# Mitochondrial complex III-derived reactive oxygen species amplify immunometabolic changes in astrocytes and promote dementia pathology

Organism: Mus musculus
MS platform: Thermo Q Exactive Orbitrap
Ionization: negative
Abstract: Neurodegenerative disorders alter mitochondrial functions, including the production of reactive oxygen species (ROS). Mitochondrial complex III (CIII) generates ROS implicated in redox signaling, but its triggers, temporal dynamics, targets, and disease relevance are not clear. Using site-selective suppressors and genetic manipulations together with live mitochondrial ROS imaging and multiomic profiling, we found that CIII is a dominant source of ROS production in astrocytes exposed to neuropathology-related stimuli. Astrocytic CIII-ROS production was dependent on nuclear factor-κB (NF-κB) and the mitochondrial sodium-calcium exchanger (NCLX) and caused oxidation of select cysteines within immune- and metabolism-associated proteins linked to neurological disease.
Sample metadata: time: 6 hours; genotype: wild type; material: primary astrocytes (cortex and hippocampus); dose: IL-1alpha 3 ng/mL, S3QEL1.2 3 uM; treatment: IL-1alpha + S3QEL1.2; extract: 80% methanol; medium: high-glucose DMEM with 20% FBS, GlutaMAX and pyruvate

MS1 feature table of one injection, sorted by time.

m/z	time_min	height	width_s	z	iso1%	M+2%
147.066	7.36	4.4e4	17	-	-	-
201.035	7.36	3.2e4	9	-	-	-
485.183	7.36	2.8e4	11	-	-	-
82.954	7.36	2.7e4	19	-	-	-
649.189	7.36	2.6e4	15	-	-	-
148.007	7.38	2.4e5	14	-	-	-
496.113	7.38	7.4e4	32	-	-	-
416.108	7.38	2.7e4	16	-	-	-
578.116	7.40	4.8e4	31	-	-	-
141.023	7.40	3.4e4	178	-	-	-
142.025	7.40	2.9e4	37	-	-	-
600.110	7.40	2.8e4	29	-	-	-
169.062	7.42	9.0e4	15	-	-	-
138.030	7.42	4.3e4	5	-	-	-
141.012	7.42	3.6e4	40	-	-	-
112.040	7.44	1.7e5	54	-	-	-
131.094	7.44	4.4e4	16	-	-	-
147.047	7.44	3.1e4	14	-	-	-
121.051	7.47	3.5e5	14	1	5	-
225.024	7.47	4.3e4	11	-	-	-
177.982	7.47	2.6e4	28	-	-	-
160.040	7.47	2.4e4	34	-	-	-
190.072	7.49	1.8e5	14	-	-	-
162.042	7.49	4.9e4	18	-	-	-
112.922	7.51	3.6e4	16	-	-	-
345.034	7.53	6.9e4	87	-	-	-
238.989	7.53	2.7e4	54	-	-	-
448.036	7.53	2.5e4	20	-	-	-
236.992	7.55	1.8e5	59	-	-	-
201.016	7.57	4.2e4	48	-	-	-
326.124	7.62	1.0e5	14	1	17	-
204.026	7.62	5.7e4	153	-	-	-
192.070	7.62	2.6e4	11	-	-	-
143.054	7.62	2.5e4	55	-	-	-
509.100	7.64	6.1e4	18	1	30	-
201.018	7.64	4.4e4	28	-	-	-
237.992	7.64	2.7e4	125	-	-	-
196.028	7.66	2.2e5	11	-	-	-
216.087	7.66	1.5e5	20	-	-	-
427.097	7.66	1.3e5	17	1	26	14
194.906	7.66	6.2e4	85	-	-	-
147.066	7.66	4.8e4	18	-	-	-
203.072	7.66	3.8e4	9	-	-	-
149.041	7.66	3.5e4	14	-	-	-
591.103	7.66	2.5e4	15	-	-	-
345.094	7.68	2.2e5	17	1	24	15
242.078	7.68	1.1e5	14	-	-	-
225.064	7.68	5.9e4	17	-	-	-
256.059	7.68	5.8e4	19	-	-	-
307.067	7.68	5.3e4	17	-	-	-
288.060	7.68	4.5e4	14	-	-	-
367.088	7.70	1.0e5	15	1	17	-
261.041	7.70	6.7e4	17	-	-	-
301.059	7.70	5.0e4	15	-	-	-
323.041	7.70	5.0e4	14	-	-	-
116.050	7.70	4.5e4	15	-	-	-
429.154	7.70	4.3e4	13	-	-	-
141.011	7.70	3.4e4	36	-	-	-
202.120	7.70	3.0e4	15	-	-	-
188.036	7.72	9.2e4	13	-	-	-
222.098	7.72	8.1e4	17	-	-	-
223.082	7.72	8.0e4	15	-	-	-
258.075	7.72	7.2e4	11	-	-	-
434.123	7.72	6.0e4	11	1	31	-
283.078	7.72	5.8e4	18	-	-	-
178.018	7.72	5.6e4	14	-	-	-
516.127	7.72	4.6e4	10	-	-	-
204.080	7.72	3.2e4	14	-	-	-
372.058	7.74	2.4e5	16	1	25	15
233.021	7.74	2.1e5	14	-	-	-
206.002	7.74	1.5e5	16	-	-	-
454.061	7.74	1.0e5	16	1	27	23
292.052	7.74	8.2e4	14	-	-	-
100.040	7.74	7.2e4	22	-	-	-
208.934	7.74	5.4e4	17	-	-	-
374.115	7.74	4.3e4	11	-	-	-
379.085	7.74	3.6e4	9	-	-	-
235.953	7.74	2.9e4	23	-	-	-
149.060	7.74	2.5e4	76	-	-	-
319.076	7.76	1.6e5	13	-	-	-
292.140	7.76	7.1e4	20	-	-	-
207.999	7.76	5.8e4	15	-	-	-
150.023	7.76	4.9e4	11	-	-	-
514.070	7.76	4.9e4	20	1	34	-
149.043	7.76	4.9e4	9	-	-	-
312.050	7.76	3.9e4	14	-	-	-
150.019	7.76	3.0e4	347	-	-	-
199.072	7.76	2.9e4	20	-	-	-
461.088	7.76	2.5e4	5	-	-	-
432.066	7.79	6.2e4	16	1	38	-
536.064	7.79	4.4e4	20	-	-	-
215.033	7.79	4.2e4	16	-	-	-
266.011	7.79	2.8e4	16	-	-	-
596.072	7.83	2.9e4	16	-	-	-
350.109	7.83	2.7e4	11	-	-	-
141.012	7.85	3.4e4	15	-	-	-
135.945	7.85	2.3e4	102	-	-	-
133.052	7.87	2.9e4	29	-	-	-
199.038	7.89	3.5e4	14	-	-	-
130.051	7.91	1.4e5	19	-	-	-
